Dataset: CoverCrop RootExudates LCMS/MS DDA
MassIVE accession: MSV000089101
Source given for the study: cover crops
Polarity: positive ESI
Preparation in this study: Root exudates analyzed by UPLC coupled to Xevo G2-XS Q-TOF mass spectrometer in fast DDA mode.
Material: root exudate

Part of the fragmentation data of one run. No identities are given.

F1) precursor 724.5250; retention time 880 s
m/z	relative abundance
101.0966	3
139.9918	3
156.0968	3
173.1501	3
234.1514	7
271.0161	5
371.2375	3
371.2628	3
386.2185	3
409.7726	3
447.3038	6
448.2982	3
518.3552	4
525.3558	5
621.4337	3
640.4525	6
659.4708	3
724.5345	100

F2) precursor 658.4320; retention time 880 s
m/z	relative abundance
59.0507	5
168.0372	5
212.9678	5
252.9705	13
276.2296	5
287.2533	9
335.2682	6
576.9600	5
582.2183	5
594.4435	6
618.4593	6
641.5668	5
641.8767	5
658.4399	100

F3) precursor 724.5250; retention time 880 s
m/z	relative abundance
178.0955	32
258.1184	43
274.1757	36
313.2193	39
316.1296	59
327.3256	59
351.2294	36
496.8224	41
538.8909	34
564.3787	32
570.1758	34
576.4154	32
607.3991	38
610.1068	59
619.4865	100
679.4919	46
685.4299	48

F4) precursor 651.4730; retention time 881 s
m/z	relative abundance
122.1062	80
221.0835	57
223.0780	51
231.1080	100
245.0798	54
363.9883	54
466.0574	69
498.3612	63
565.4175	54
583.8635	77
625.4011	60

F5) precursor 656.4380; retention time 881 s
m/z	relative abundance
166.0977	44
175.1106	38
186.1276	40
189.0426	35
223.8144	49
370.0176	29
395.2466	40
489.3126	29
500.2531	29
574.8824	33
609.7355	100
613.9186	79
616.4637	29
633.4211	59

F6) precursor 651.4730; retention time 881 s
m/z	relative abundance
117.0899	36
135.0822	100
139.1115	28
174.1554	35
270.1796	26
396.3423	29
494.3310	26
607.3553	30
624.0859	35
639.7404	32
641.5047	28

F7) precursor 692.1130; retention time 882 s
m/z	relative abundance
82.0836	100
137.0938	51
207.0955	37
352.8917	39
378.3102	36
389.2493	31
400.9966	51
417.2447	39
420.2853	34
438.8359	68
463.3175	63
490.3504	46
533.3499	31
600.1102	42
600.1991	41
612.9045	36

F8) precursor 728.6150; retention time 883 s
m/z	relative abundance
123.0454	9
233.1151	5
233.9431	5
237.0895	6
271.1749	4
276.1920	3
277.1989	8
277.2080	4
331.2077	4
374.2999	4
374.3199	5
375.3006	8
375.3198	12
550.3819	4
587.6366	11
728.6190	100

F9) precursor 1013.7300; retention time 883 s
m/z	relative abundance
227.0278	5
473.1035	4
564.0555	5
612.7642	4
683.6218	5
761.5018	4
779.5020	5
869.7408	5
877.7846	5
878.8164	10
1013.7397	100

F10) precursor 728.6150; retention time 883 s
m/z	relative abundance
208.9959	4
262.1819	3
263.0867	4
276.1842	3
291.2250	6
402.8964	4
646.9427	4
687.4149	3
728.6187	100

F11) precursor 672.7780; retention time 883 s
m/z	relative abundance
144.0725	6
239.1522	5
309.1744	9
315.1171	9
471.1984	7
590.9891	5
628.4064	7
631.4608	13
667.2558	5
672.7864	100

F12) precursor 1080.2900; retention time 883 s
m/z	relative abundance
159.1071	8
369.0638	7
374.0970	6
445.0521	6
559.5156	6
656.9563	14
710.0551	7
714.6326	20
786.9081	7
820.9282	6
1080.2972	100

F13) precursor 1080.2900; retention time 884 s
m/z	relative abundance
449.1180	19
540.2703	19
544.4822	19
559.5136	54
559.5315	29
560.5234	19
560.5519	17
571.9350	19
580.1147	20
659.6335	18
706.7900	19
732.5874	20
808.8773	100
886.8631	27
950.4030	20
1040.8590	23

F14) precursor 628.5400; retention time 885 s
m/z	relative abundance
177.1130	100
322.9392	66
341.8176	61
415.2517	53
415.2679	92
514.7770	66
569.4357	58
611.5779	50
618.7465	68

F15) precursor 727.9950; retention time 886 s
m/z	relative abundance
248.1950	3
262.1794	6
263.1871	4
283.3086	5
337.2742	3
348.1753	4
374.2949	3
374.3113	6
375.3050	3
376.3071	3
377.1528	5
461.1012	3
490.6876	4
630.1121	3
643.9297	4
648.4285	6
688.5269	4
728.0048	100

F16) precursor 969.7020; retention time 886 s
m/z	relative abundance
103.0596	85
159.1324	74
457.2022	78
543.6526	67
604.5677	74
631.0272	74
685.4110	74
691.5449	96
699.0787	74
711.4790	78
799.6397	67
895.3663	100

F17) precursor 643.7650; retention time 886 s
m/z	relative abundance
89.0595	5
117.0875	5
315.9147	5
380.2270	6
459.2760	13
460.3047	13
512.9822	5
518.9908	6
559.4955	6
559.5211	14
570.3260	6
627.5774	5
643.7600	100

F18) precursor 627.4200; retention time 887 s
m/z	relative abundance
89.0606	36
89.0667	100
157.1229	68
166.1202	75
186.1377	73
233.1773	62
299.3067	94
308.9962	46
339.1422	40
358.1127	51
387.2209	44
415.2510	40
427.2699	53
466.8038	53
488.7982	42
525.8395	53
545.3682	40
583.3951	68

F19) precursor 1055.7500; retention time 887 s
m/z	relative abundance
725.0407	80
971.6626	72
992.2115	100

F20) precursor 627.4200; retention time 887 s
m/z	relative abundance
102.1230	37
133.0819	35
242.2021	46
277.1393	40
300.3181	48
315.1659	35
376.9827	62
415.2454	35
415.2625	73
424.0682	37
439.3195	100
447.3076	38
525.3474	35
582.3934	46
582.8702	48
587.5524	40
592.7347	44
613.4000	38

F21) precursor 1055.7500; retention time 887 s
m/z	relative abundance
277.1087	42
282.0401	56
282.0668	100
399.3114	47
504.1177	56
777.7596	42
780.8437	42
857.9167	51
905.1402	42
959.9041	42
1011.8398	56

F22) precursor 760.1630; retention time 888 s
m/z	relative abundance
117.0923	36
356.0752	33
359.7083	33
371.1120	75
411.7838	42
424.9333	53
437.2747	36
501.8576	45
576.5138	33
588.0259	44
590.0063	33
669.4562	75
675.5939	100
750.1636	44
760.1521	94

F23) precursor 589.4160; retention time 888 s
m/z	relative abundance
347.1827	100
452.4971	38
505.7534	33

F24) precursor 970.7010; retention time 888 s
m/z	relative abundance
177.1223	5
282.2135	5
303.0211	4
459.8355	4
465.1605	10
664.4684	5
815.5794	4
886.4810	4
948.2657	7
970.6957	100

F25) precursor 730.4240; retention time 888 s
m/z	relative abundance
139.9154	48
219.0726	41
263.0833	45
313.1882	43
365.9758	100
393.3158	45
459.0498	45
539.9329	50
561.0792	45
563.3764	43
567.4363	64
600.1212	43

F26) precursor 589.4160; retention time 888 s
m/z	relative abundance
107.9638	38
133.0850	45
308.8685	43
376.0477	100
413.1905	43
545.9648	51
563.2509	43

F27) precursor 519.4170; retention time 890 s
m/z	relative abundance
145.1051	83
368.1360	54
399.2698	54
451.0198	46
473.3105	100
498.7812	43

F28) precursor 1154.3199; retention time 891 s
m/z	relative abundance
441.2262	58
559.5012	49
800.6682	49
815.6539	56
818.5458	47
842.7488	100
912.9232	44
950.0037	47
1053.1912	47
1071.9775	42
1141.0863	42
1151.4087	47

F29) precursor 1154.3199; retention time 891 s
m/z	relative abundance
207.0576	21
841.8024	100
1069.5800	19
1109.8243	18

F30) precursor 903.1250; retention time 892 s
m/z	relative abundance
350.2017	4
357.8714	4
600.2682	4
632.8510	4
676.7639	4
689.2322	13
712.1345	4
789.6341	5
875.5775	5
903.1248	100

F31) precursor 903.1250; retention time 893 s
m/z	relative abundance
204.1109	5
608.9348	6
702.3599	7
728.9515	9
746.6145	9
759.6378	5
818.9047	5
875.5782	5
880.6046	6
890.0019	6
903.1353	100

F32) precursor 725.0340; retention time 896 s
m/z	relative abundance
231.1609	6
350.2132	8
418.9644	6
438.7727	5
445.2838	5
446.3007	11
499.3489	5
528.5844	6
529.1631	7
568.3177	8
582.4344	9
605.6146	6
611.3030	5
685.4231	50
696.6942	13
725.0400	100

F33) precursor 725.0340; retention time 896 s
m/z	relative abundance
308.1564	5
493.9821	5
496.9987	6
575.3746	5
591.1016	7
621.5963	7
624.4030	12
660.0389	9
679.4652	5
684.6565	7
685.4227	6
725.0356	100

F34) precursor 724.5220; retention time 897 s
m/z	relative abundance
253.1596	80
353.2114	61
386.1555	46
491.5788	49
568.3423	100
612.8993	46
621.4141	49
639.2028	49
679.5102	59
685.4402	51

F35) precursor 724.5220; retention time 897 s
m/z	relative abundance
347.1552	9
389.2563	13
443.3047	7
577.0582	7
613.4630	11
624.3978	7
642.9331	8
670.9675	13
679.1949	10
679.4661	11
685.4407	20
696.4537	7
722.9929	9
724.5292	100

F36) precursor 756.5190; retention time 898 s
m/z	relative abundance
191.1828	29
221.0878	32
247.0074	100
271.1281	28
281.0568	28
281.0694	43
295.0968	25
331.1273	24
405.1191	29
417.9519	25
430.0810	25
435.3626	25
545.5768	33
590.0500	26
590.8007	25
658.9219	24
682.5013	26
712.3798	26

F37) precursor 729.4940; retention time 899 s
m/z	relative abundance
231.1959	58
247.2129	61
331.2534	61
389.2580	82
417.0323	55
451.3840	64
507.3457	64
534.0154	64
535.3610	61
548.9687	100
580.0979	58
583.3907	70
604.9601	55
620.4027	55
669.9819	73
670.1227	58
712.5718	55
729.5045	61

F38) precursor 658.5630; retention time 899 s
m/z	relative abundance
133.0828	51
133.0899	71
198.1264	49
393.1609	88
416.2702	59
433.2807	56
458.0665	44
459.2893	59
460.2806	100
490.9386	59
491.2775	80
515.2394	49
528.9604	54
618.9495	44
641.4866	44
647.7507	49
647.8936	95

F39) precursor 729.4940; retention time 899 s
m/z	relative abundance
114.8564	39
167.0641	52
205.1952	41
223.0918	100
243.9455	39
245.1742	39
391.1736	50
399.3252	52
415.1982	65
430.0831	43
431.8214	78
457.7454	39
474.9614	50
534.9641	65
620.0859	43
699.5638	43
710.4913	65

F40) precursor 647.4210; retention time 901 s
m/z	relative abundance
53.0559	6
221.0444	10
261.0703	6
293.8960	6
334.1660	13
375.1913	7
535.3022	7
538.3411	6
562.9193	13
565.9791	14
620.3228	6
628.7474	6
645.8484	8
647.4268	100

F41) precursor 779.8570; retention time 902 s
m/z	relative abundance
64.9777	5
103.0767	9
233.1734	5
283.3041	9
334.0916	9
490.3567	6
517.4250	5
595.3967	5
644.2209	12
669.4475	7
717.3658	5
721.9677	6
723.4535	7
732.1600	9
736.6222	5
779.8531	100

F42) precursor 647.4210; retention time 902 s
m/z	relative abundance
305.2020	64
306.1823	68
317.1687	86
535.3090	79
543.8833	100
548.5431	68
588.4725	75
589.2122	64
589.4275	64
602.4350	68
620.3906	79

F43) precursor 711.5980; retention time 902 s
m/z	relative abundance
176.1277	100
348.0641	46
351.2135	37
409.4311	62
410.9316	46
447.2969	48
583.4455	35
667.3834	35
671.4103	37
693.2167	48

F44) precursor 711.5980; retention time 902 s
m/z	relative abundance
141.1740	69
243.0952	27
260.9777	25
274.1493	25
453.3539	49
485.0832	28
534.3244	80
582.2797	30
586.1337	25
630.9735	35
671.4431	100
711.5936	51

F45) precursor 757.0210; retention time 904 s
m/z	relative abundance
147.0605	8
221.0842	5
281.0511	14
421.1566	5
429.1001	11
479.2564	6
503.1142	15
572.9012	6
582.2370	5
583.3771	6
606.3869	5
661.3823	7
670.4670	6
671.4330	8
728.5034	7
737.2207	11
757.0170	100

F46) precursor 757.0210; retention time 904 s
m/z	relative abundance
185.1199	5
199.1530	5
254.1120	5
281.0511	6
281.0674	11
346.8700	5
378.2772	12
429.0952	28
467.7974	5
615.4977	7
683.2734	7
713.5517	4
743.2728	4
757.0281	100

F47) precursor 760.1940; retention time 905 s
m/z	relative abundance
223.0734	13
281.0497	21
281.0617	8
297.0842	12
297.1019	12
355.0693	100
356.0800	14
368.2348	10
371.1005	90
371.1230	7
371.2332	7
372.1098	11
429.0964	33
430.0894	20
432.4043	7
438.2038	9
446.1326	15
720.4122	7

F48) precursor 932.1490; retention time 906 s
m/z	relative abundance
450.2828	2
554.6598	2
617.9242	5
676.9376	3
696.1022	2
744.7780	6
753.8087	2
765.5263	3
792.6630	1
803.5906	2
810.9139	2
858.7582	2
860.7917	2
879.7198	2
891.5956	2
892.6905	2
916.8960	4
932.1436	100

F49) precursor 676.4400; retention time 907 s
m/z	relative abundance
126.0828	30
482.8148	39
534.2440	32
573.0241	100
574.5790	39
629.7530	50
651.3977	38

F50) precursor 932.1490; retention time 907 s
m/z	relative abundance
250.1060	2
269.8654	2
292.2112	2
307.1891	2
513.4667	2
551.5123	2
584.1222	4
590.4200	2
656.4444	2
661.5117	2
763.5062	3
773.6275	2
789.4771	3
797.5698	2
877.6753	2
886.5129	2
932.1433	100

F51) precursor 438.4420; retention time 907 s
m/z	relative abundance
101.0963	27
132.9857	35
134.0961	25
239.1579	100
268.9980	25
287.1665	22
327.0841	30
357.1317	22
358.1533	27
362.1953	23
364.2085	22
368.3879	95
368.3999	62
383.1878	26

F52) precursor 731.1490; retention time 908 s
m/z	relative abundance
174.1198	6
238.9855	3
275.1597	4
277.2072	6
357.1421	5
371.2498	5
419.2120	3
438.4175	6
477.8682	4
498.2703	3
582.9785	3
592.9410	4
643.6063	3
676.3870	4
692.6619	6
718.8335	3
731.1535	100

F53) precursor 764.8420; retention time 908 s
m/z	relative abundance
231.1554	36
356.0865	45
447.3810	38
497.2125	36
510.0961	40
569.2523	100
673.8204	42
724.0905	55
724.5221	49
733.4645	85
744.8629	53

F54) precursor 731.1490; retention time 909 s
m/z	relative abundance
177.1142	6
207.2149	9
302.2088	8
367.0679	8
370.3801	9
431.2997	8
515.1376	6
540.3602	8
545.1621	8
547.3297	6
565.6796	6
594.4850	6
650.9819	7
678.3596	8
691.0024	7
731.1508	100

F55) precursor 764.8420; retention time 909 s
m/z	relative abundance
131.0849	20
441.0807	20
597.3386	22
653.3961	18
661.9513	19
702.0699	17
705.1623	19
743.4272	20
764.8504	100

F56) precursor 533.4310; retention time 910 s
m/z	relative abundance
271.0207	71
298.2247	100
324.1703	59
403.2111	74

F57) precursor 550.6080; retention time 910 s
m/z	relative abundance
64.9772	76
147.0625	88
166.1306	92
205.0416	100
260.1169	72
283.1783	92
295.3158	96
296.3036	92
329.1780	84
343.2171	96
383.1678	72
509.0985	76
509.4308	76

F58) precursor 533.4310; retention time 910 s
m/z	relative abundance
243.9441	100
291.1733	79
301.1291	75
438.1873	92
450.9943	75

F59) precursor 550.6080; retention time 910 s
m/z	relative abundance
107.0874	47
126.0645	39
147.0741	35
227.0984	45
277.0477	35
278.2750	35
282.2768	41
286.2906	39
296.2910	100
300.2918	35
304.9866	67
313.3214	35
384.1992	35
439.2122	61
509.2629	49
548.7344	35

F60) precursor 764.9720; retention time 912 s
m/z	relative abundance
532.2742	73
549.1236	73
613.2716	100
682.9371	63
719.5248	60
720.5304	83

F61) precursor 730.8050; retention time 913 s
m/z	relative abundance
172.0057	29
178.1653	29
249.2031	100
287.1611	46
299.0954	32
380.2189	29
419.2638	26
425.1492	26
435.2946	48
447.2940	28
489.3411	32
509.9997	48
597.5568	48
669.5620	29
672.8047	46

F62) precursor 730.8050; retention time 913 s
m/z	relative abundance
359.2020	53
377.2129	100
402.9925	56
459.8616	100
612.9207	59
618.2221	85
649.9591	62
665.4368	59
679.4944	62
702.4549	62
705.8118	65
714.7224	82

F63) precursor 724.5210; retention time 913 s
m/z	relative abundance
255.9474	87
313.1886	74
373.2433	74
389.1203	100
563.3884	58
648.4232	68
658.4619	81
685.4326	58
688.4998	74
707.3870	65

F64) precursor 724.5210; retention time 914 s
m/z	relative abundance
71.0930	100
276.1234	36
293.0699	31
297.1932	43
382.3779	47
426.9354	38
526.3461	34
541.3359	33
610.8027	41
621.9474	34
624.9601	31
683.4342	47
685.4451	72
698.9543	31

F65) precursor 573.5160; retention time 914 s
m/z	relative abundance
89.0612	9
403.2424	10
443.5064	13
517.3047	9
533.4574	100
563.9402	7

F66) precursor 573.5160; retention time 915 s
m/z	relative abundance
203.0602	11
235.0525	15
299.9420	9
353.3583	9
375.2151	9
416.2615	10
533.4636	100
534.4504	8
556.1931	9

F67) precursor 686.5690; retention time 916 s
m/z	relative abundance
135.0845	56
151.1138	61
431.3436	49
436.9888	44
518.0466	56
576.8557	54
590.6358	59
597.2657	63
659.3242	100

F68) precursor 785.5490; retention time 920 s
m/z	relative abundance
124.0891	8
285.1725	5
312.2511	6
320.0470	6
431.1065	5
526.6574	6
582.0740	8
700.5183	13
702.3834	5
718.5947	5
757.9384	6
771.2379	6
776.7861	6
777.4229	6
785.5509	100

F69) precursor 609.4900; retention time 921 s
m/z	relative abundance
287.0325	41
339.0128	20
355.0793	66
438.3102	24
521.1992	23
569.4141	31
582.3744	19
609.4877	100

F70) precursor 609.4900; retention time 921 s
m/z	relative abundance
127.0028	64
161.0122	49
173.1599	85
267.0008	46
285.1404	51
288.9023	46
288.9765	54
355.0726	51
364.2497	59
390.3975	64
410.9405	51
428.3212	49
567.4628	49
569.2896	51
569.3820	100

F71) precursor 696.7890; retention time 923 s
m/z	relative abundance
414.8746	33
611.9901	100
612.3472	39
655.6127	28
672.3591	56
675.0991	44
679.6125	28
679.9503	36

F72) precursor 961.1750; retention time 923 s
m/z	relative abundance
107.9656	3
344.0255	3
729.6390	2
750.5115	2
800.6562	2
876.5089	2
958.9735	4
961.1704	100

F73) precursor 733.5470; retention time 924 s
m/z	relative abundance
189.0550	7
211.0959	6
233.1741	4
283.2662	4
303.1429	7
402.4541	5
430.2826	4
459.0581	5
478.3318	4
580.9706	6
591.7100	7
630.6664	9
687.3442	6
693.8960	4
733.5555	100

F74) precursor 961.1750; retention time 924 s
m/z	relative abundance
214.9724	1
430.9281	1
649.7773	2
681.6639	1
683.4014	2
721.2726	2
752.5311	2
855.3781	1
901.9185	2
929.2186	1
934.3859	1
945.3917	1
961.1652	100
